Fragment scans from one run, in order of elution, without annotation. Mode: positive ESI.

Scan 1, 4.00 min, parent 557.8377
87.0463/93
89.0609/644
102.0688/95
124.0816/88
133.0876/1000
134.0911/99
144.0786/362
146.0956/48
155.1030/55
166.0912/301
175.0987/54
177.1150/498
178.1172/59
188.1050/101
210.1194/57
221.1419/198
265.1715/48
287.1509/41

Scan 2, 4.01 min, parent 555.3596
87.0469/69
89.0613/719
90.0645/52
102.0695/100
122.0668/54
124.0814/115
129.1046/86
133.0874/1000
134.0923/71
144.0786/308
146.0951/54
155.1037/48
166.0922/213
177.1139/518
178.1186/73
188.1046/62
199.1264/50
221.1398/126
265.1686/68
435.2319/50
525.2938/44
553.2615/43

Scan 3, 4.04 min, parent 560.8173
73.0309/64
80.0569/88
84.0790/54
87.0457/105
89.0614/654
90.0649/60
102.0688/326
120.0819/122
124.0815/213
129.1060/84
131.0704/51
133.0879/1000
134.0928/73
136.0777/73
144.0779/60
155.1000/106
175.0993/62
177.1145/360
186.1232/58
201.1241/141
229.1583/58
560.8172/625

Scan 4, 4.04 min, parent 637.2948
229.1579/70
345.1482/1000
346.1527/184
357.1512/43
470.2324/101
514.2193/46

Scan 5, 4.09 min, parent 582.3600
89.0614/141
129.1055/92
133.0879/150
343.1690/1000
344.1751/42
464.2245/144
465.2306/78

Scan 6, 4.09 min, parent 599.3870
86.0983/78
89.0616/663
102.0677/77
110.0716/178
120.0828/187
124.0823/131
129.1033/76
133.0883/1000
144.0793/299
155.1012/73
166.0904/103
175.1535/61
177.1147/470
188.1041/107
195.0952/66
199.1306/74
201.1259/60
221.1402/265
287.1250/70
331.1726/89
439.2471/63
477.2552/62

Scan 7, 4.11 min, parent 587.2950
343.1708/1000
344.1740/178
464.2250/56
465.2314/53
466.2393/47

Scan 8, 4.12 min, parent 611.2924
89.0609/66
133.0876/69
313.1566/44
321.1629/111
325.1577/64
343.1703/162
365.1530/1000
366.1571/234
367.1638/49
488.2229/65
490.2394/141
611.2912/303

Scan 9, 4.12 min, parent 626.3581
89.0621/78
133.0879/121
144.0789/109
166.0930/58
177.1141/65
343.1696/314
344.1710/46
365.1511/123
381.1196/148
399.1265/72
504.1877/60
505.1987/53
506.2027/81
540.0145/43
541.0173/99
559.0266/49
589.3105/86
611.2967/78
622.0345/52
623.0380/961
624.0419/346
626.3570/1000

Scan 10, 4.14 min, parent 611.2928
133.0872/55
321.1601/95
343.1728/113
365.1536/1000
366.1587/205
367.1632/51
488.2173/66
489.2288/48
490.2378/121
609.2711/43
611.2915/252

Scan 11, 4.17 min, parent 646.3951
80.0568/177
86.0970/204
89.0616/655
110.0738/115
119.0539/107
120.0843/176
124.0822/140
129.1029/244
131.0713/142
132.0828/96
133.0874/1000
155.1009/294
166.0918/126
177.1144/376
199.1292/150
263.1069/111
357.1498/130
644.0162/265

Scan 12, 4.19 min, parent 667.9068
84.0841/155
86.0985/211
89.0613/602
102.0684/181
110.0727/205
129.1048/324
133.0888/1000
134.0916/164
136.0755/164
144.0802/394
166.0913/367
177.1148/617
207.0753/126
265.1740/155
353.2263/163
370.2278/175
405.1449/124
420.1711/146
469.2549/135
601.3038/171
622.0319/229
623.0345/172

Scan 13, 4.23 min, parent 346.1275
122.0610/55
135.0291/49
136.0783/131
152.0560/130
163.0338/97
164.0738/77
166.0901/209
177.0496/297
178.0589/77
180.0506/141
198.0588/47
205.0459/202
223.0580/1000
224.0612/98

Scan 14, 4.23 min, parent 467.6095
133.0887/83
299.1456/105
327.1386/63
345.1501/1000
346.1512/132

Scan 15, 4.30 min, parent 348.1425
122.0643/42
124.0747/79
135.0282/47
136.0778/113
148.0770/68
150.0399/54
152.0565/181
153.0574/60
163.0340/180
166.0890/181
177.0500/325
178.0538/51
180.0502/452
181.0530/71
189.0721/51
198.0628/98
205.0465/152
223.0573/1000
224.0595/135
228.9147/68
241.1006/116
255.1179/43

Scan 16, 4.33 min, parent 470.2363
129.1054/45
166.0524/57
180.1055/67
239.1772/42
327.1429/56
345.1511/1000
346.1540/213
347.1556/65

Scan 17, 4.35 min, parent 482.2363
135.0713/70
152.0701/61
167.0874/50
224.0928/66
238.1266/311
239.1311/72
268.1384/105
271.1563/75
272.1539/47
285.1675/51
286.1320/47
299.1451/233
329.1547/76
330.1630/264
331.1703/197
332.1721/57
341.1573/46
357.1543/98
358.1577/923
359.1644/1000
360.1692/187
482.2354/94

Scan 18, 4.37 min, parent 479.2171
135.0669/66
152.0739/67
164.0724/47
180.1031/44
211.1172/82
224.0835/53
238.1269/437
239.1303/137
241.1403/45
268.1352/238
270.1429/54
271.1504/184
299.1451/325
313.1563/72
329.1568/98
330.1638/322
331.1693/279
341.1567/52
357.1491/68
358.1597/1000
359.1653/944
360.1690/173

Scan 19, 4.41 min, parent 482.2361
135.0703/43
152.0721/47
271.1488/126
285.1274/61
299.1436/250
300.1469/46
329.1537/66
330.1623/194
331.1702/161
357.1493/43
358.1580/1000
359.1645/853
360.1685/194
367.1809/48
480.2607/72
482.2355/48

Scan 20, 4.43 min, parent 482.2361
124.0784/40
135.0714/57
152.0735/56
270.1422/46
271.1497/171
285.1284/64
299.1446/308
300.1483/73
329.1556/81
330.1628/179
331.1701/242
332.1702/47
357.1480/43
358.1584/980
359.1648/1000
360.1693/203
381.3410/71

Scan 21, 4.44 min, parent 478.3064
135.0722/51
152.0750/46
271.1501/155
285.1265/88
299.1425/226
329.1537/104
330.1629/286
331.1697/185
345.2230/82
357.1552/54
358.1568/1000
359.1642/752
360.1666/110
380.3391/614
381.3418/161
398.3476/280
399.3459/65
478.3092/163

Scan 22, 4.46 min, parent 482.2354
124.0773/92
129.1051/57
164.0726/55
239.1221/50
253.1390/57
271.1507/151
272.1541/60
299.1454/298
329.1507/149
330.1633/263
331.1697/291
332.1739/81
357.1493/66
358.1577/1000
359.1631/996
360.1726/188
381.3430/138
382.3524/228
383.3618/88
462.3630/55
480.2663/57
480.3738/290

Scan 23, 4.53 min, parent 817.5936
337.2585/62
355.2692/1000
356.2725/271
373.2798/411
374.2833/112
391.2905/41

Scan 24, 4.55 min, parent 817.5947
337.2581/65
355.2691/1000
356.2722/272
371.2643/41
373.2800/433
374.2827/131
389.2751/53
407.2860/51

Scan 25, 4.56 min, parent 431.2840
355.2674/41
429.2679/1000
431.2835/700

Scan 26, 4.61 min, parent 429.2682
159.1196/45
225.1621/42
319.2441/47
355.2608/60
427.2528/365
429.2677/1000

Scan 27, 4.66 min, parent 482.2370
345.1510/234
346.1532/61
359.1654/1000
360.1725/193
443.3374/45

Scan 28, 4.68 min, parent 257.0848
81.0369/47
119.0508/143
137.0256/1000
138.0295/41
142.1261/65
147.0470/261
165.0744/49
211.0776/54
243.0655/47
257.0832/103

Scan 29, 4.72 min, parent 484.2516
285.1335/46
345.1531/133
359.1660/1000
360.1692/330
412.2887/41

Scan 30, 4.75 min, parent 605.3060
129.1021/48
136.0784/53
148.0774/269
166.0895/1000
167.0909/71
227.1836/40
271.1478/96
273.1664/160
289.1567/84
291.1747/137
301.1569/155
357.1535/78
358.1536/40
431.2823/142
462.3322/72
480.2184/94
482.2338/52
585.2784/59

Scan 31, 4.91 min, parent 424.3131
143.0883/69
147.1167/80
171.1219/96
185.1356/120
197.1360/106
209.1311/116
213.1679/234
225.1677/110
231.1806/87
243.1438/173
245.1574/148
253.1597/86
297.1922/72
307.2485/200
317.2285/81
325.2567/89
335.2422/256
336.2484/85
353.2523/1000
354.2576/118
371.2643/138
372.2655/110

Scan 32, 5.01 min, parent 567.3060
175.1118/52
175.1506/77
182.0837/57
189.1674/56
317.2183/71
337.2569/141
487.3474/1000
488.3539/274
489.3574/87
518.3304/46
567.3080/166

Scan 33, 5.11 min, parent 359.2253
120.0947/30
359.2248/1000

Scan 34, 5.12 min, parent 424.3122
133.1042/43
161.1359/61
165.0955/68
199.1529/53
211.1508/58
229.1642/56
245.1589/44
247.1757/45
259.1763/53
335.2426/113
336.2466/49
353.2522/261
354.2554/89
355.2671/304
356.2740/77
371.2642/1000
372.2678/254
373.2789/141

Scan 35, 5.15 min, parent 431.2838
119.0878/7
133.1031/8
145.1039/10
147.1181/11
159.1205/8
161.1361/8
199.1507/11
213.1661/12
215.1809/6
227.1845/11
245.1582/9
247.1732/7
254.2077/6
355.2693/114
356.2730/53
357.2757/26
393.2170/43
394.2214/16
411.2284/38
412.2308/18
429.2383/55
431.2836/1000

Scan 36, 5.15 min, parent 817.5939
337.2584/55
355.2695/1000
356.2726/337
357.2756/41
373.2800/672
374.2834/206

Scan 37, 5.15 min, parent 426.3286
145.1040/46
147.1194/40
159.1194/43
199.1516/55
213.1674/85
245.1584/70
337.2581/46
355.2690/1000
356.2723/274
373.2793/84
411.2270/43

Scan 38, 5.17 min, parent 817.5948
337.2589/52
355.2697/1000
356.2729/304
373.2802/625
374.2836/183

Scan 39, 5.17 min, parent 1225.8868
355.2698/578
356.2732/146
373.2805/1000
374.2840/257
391.2911/73
799.5841/79
800.5874/41
817.5944/268
818.5977/142

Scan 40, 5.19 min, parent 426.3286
145.1040/40
159.1198/57
199.1507/50
213.1678/80
245.1581/72
337.2582/46
355.2692/1000
356.2722/269
373.2797/81
393.2173/52
411.2263/64

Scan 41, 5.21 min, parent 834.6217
355.2693/1000
356.2724/252
373.2798/953
374.2830/247
375.2872/40
391.2905/97
426.3280/278
427.3307/86
431.2840/999
432.2880/112

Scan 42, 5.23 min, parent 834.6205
337.2596/53
355.2684/878
356.2728/200
373.2800/763
374.2823/214
375.2862/40
391.2885/65
426.3269/224
427.3275/49
431.2844/1000
432.2844/107

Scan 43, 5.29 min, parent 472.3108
135.1207/64
145.1039/115
149.1348/80
173.1362/64
213.1697/103
227.1841/114
241.1986/89
255.2145/142
339.2676/60
345.1658/78
363.3135/58
381.3231/264
382.3241/107
395.2358/135
399.3324/655
400.3346/264
401.3359/156
413.2455/163
417.3409/146
431.2570/181
454.2974/58
472.3112/1000

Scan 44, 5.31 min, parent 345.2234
85.0302/68
146.0625/390
147.0611/134
161.0746/107
162.0580/95
170.0647/100
172.0845/52
184.0773/78
185.0766/80
198.0938/65
199.0941/48
201.0668/75
205.0599/96
206.0745/94
216.0704/136
219.0797/132
283.2173/60
284.2049/400
285.2010/1000
286.2005/115
345.2214/336

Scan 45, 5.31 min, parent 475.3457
80.9481/38
161.1330/28
299.1415/44
357.2833/23
392.2085/28
395.2315/538
396.2355/99
413.1815/26
413.2447/460
414.2462/103
415.2462/23
431.2548/463
432.2576/107
449.2650/224
450.2692/45
462.2115/47
467.2690/75
468.2872/26
472.3154/30
473.2982/33
473.3247/37
475.3481/1000

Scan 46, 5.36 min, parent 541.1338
142.9437/51
147.1193/33
162.1153/527
165.0946/44
177.0579/36
354.1238/33
441.3396/40
452.1104/64
454.1157/42
459.3504/32
482.1096/91
484.1137/61
484.2595/36
537.1013/42
538.0997/47
539.1198/504
541.1301/1000

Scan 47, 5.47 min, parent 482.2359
90.0562/81
95.0860/42
152.0733/309
153.0768/67
159.1194/75
166.0875/85
194.0839/508
195.0847/60
229.1363/270
255.2125/47
271.1458/43
273.1673/123
287.1411/46
289.1596/1000
290.1598/326
300.1449/48
301.1589/924
302.1667/128
365.3321/81
383.3407/42
413.3145/64
463.2945/56

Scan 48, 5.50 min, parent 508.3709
145.1031/134
159.1196/109
161.1356/81
171.1198/77
173.1351/77
199.1506/71
200.1314/76
213.1673/167
227.1835/145
241.1979/145
253.1987/294
254.2032/80
255.2150/111
266.1768/57
267.2148/64
269.1962/68
281.2307/91
379.3044/495
380.3081/149
454.3372/1000
455.3409/301
472.3485/86

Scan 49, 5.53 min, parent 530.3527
413.2693/54
435.2566/190
436.2679/56
445.2123/85
446.2147/80
455.3211/59
493.2043/92
494.2223/110
495.2127/71
512.3474/58
528.2473/54
528.3306/158
530.3535/1000

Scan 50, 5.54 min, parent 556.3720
120.0829/567
121.0868/88
166.0891/1000
167.0923/182
199.1527/85
209.1360/239
213.1682/236
223.1526/104
227.1476/196
227.1833/123
229.1631/97
241.1995/91
243.1769/82
248.1327/160
319.2482/366
337.2585/863
338.2626/254
502.3399/552
503.3406/179
520.3494/87
553.3427/369
554.3450/188

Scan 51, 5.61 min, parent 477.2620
81.0731/60
109.1028/59
152.0728/497
166.0901/105
191.1109/60
194.0849/826
195.0885/58
206.1089/54
227.1228/389
228.1215/69
269.1359/80
271.1474/84
282.2902/58
287.1420/1000
288.1518/103
299.1450/894
300.1443/186
395.2342/151
431.2630/75

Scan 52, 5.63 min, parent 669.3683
199.0262/114
355.2679/38
453.3439/112
454.3476/53
455.3516/82
493.3362/926
494.3377/300
495.3425/38
511.3490/131
512.3498/60
669.3692/1000

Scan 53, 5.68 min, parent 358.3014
84.0827/45
85.0303/1000
85.1035/43
86.0346/56
95.0890/63
133.1052/58
136.9231/58
144.1052/158
147.1199/42
299.2262/202
300.2255/55
358.3017/405

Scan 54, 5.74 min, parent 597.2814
142.9419/358
162.0567/259
190.0538/147
208.0634/290
209.0666/121
271.1068/42
273.1904/52
297.1278/581
298.1332/204
299.1425/130
311.1442/501
312.1448/131
313.1532/73
355.2699/271
448.3552/65
465.1313/42
554.2725/44
557.3179/42
579.2726/55
595.2720/81
595.3334/46
597.2817/1000

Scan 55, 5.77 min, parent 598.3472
89.0610/42
133.0885/98
142.9398/170
147.0832/56
162.0577/1000
163.0602/73
164.9238/43
190.0528/553
191.0545/60
208.0635/751
209.0669/82
259.2128/44
297.1288/245
311.1463/185
355.2674/594
356.2721/179
569.2821/45
580.2705/47
595.3432/42
596.4034/74

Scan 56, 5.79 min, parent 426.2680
136.9240/867
154.9348/155
155.0128/42
165.0900/45
172.9459/80
254.2515/164
285.2468/1000
286.2482/199
287.2542/50
305.1134/653
306.1179/70
323.1272/301
324.1396/42
341.1367/115

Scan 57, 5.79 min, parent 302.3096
88.0759/58
106.0875/78
136.9232/183
154.9328/48
284.2996/178
285.3070/51
302.3109/1000

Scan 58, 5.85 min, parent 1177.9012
357.2849/1000
358.2882/256
375.2957/100

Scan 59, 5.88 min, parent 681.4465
293.2246/285
415.2889/1000
416.2922/279
417.2960/50
433.3004/52

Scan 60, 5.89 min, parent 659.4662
161.1354/53
175.1504/49
201.1678/50
215.1837/53
247.1752/48
254.2161/416
275.2054/71
339.2736/45
357.2851/1000
358.2875/299

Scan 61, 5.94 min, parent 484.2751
95.0878/55
98.9874/78
109.1049/42
145.1038/58
155.0134/177
161.1343/48
173.0235/155
187.1524/89
189.1666/44
205.1639/69
233.1566/77
237.1573/41
243.1462/65
261.1505/56
299.2633/1000
300.2678/239
311.1317/73
312.2602/79
379.2338/45
435.2527/58
469.3355/55

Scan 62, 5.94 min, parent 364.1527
136.9273/111
276.1978/1000
277.2002/190
294.2093/351

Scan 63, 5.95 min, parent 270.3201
102.1294/40
184.2085/25
186.2247/331
187.2287/47
270.3201/1000

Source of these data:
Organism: Homo sapiens
Mass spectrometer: maXis
Preparation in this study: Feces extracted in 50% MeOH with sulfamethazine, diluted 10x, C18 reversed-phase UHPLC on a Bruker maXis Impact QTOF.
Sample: treatment: with buffer; material: feces; clinical group: HIV infection with opioid and methamphetamine addiction; method: C18 RP-UHPLC, Bruker maXis Impact; extract: 50% methanol
Title: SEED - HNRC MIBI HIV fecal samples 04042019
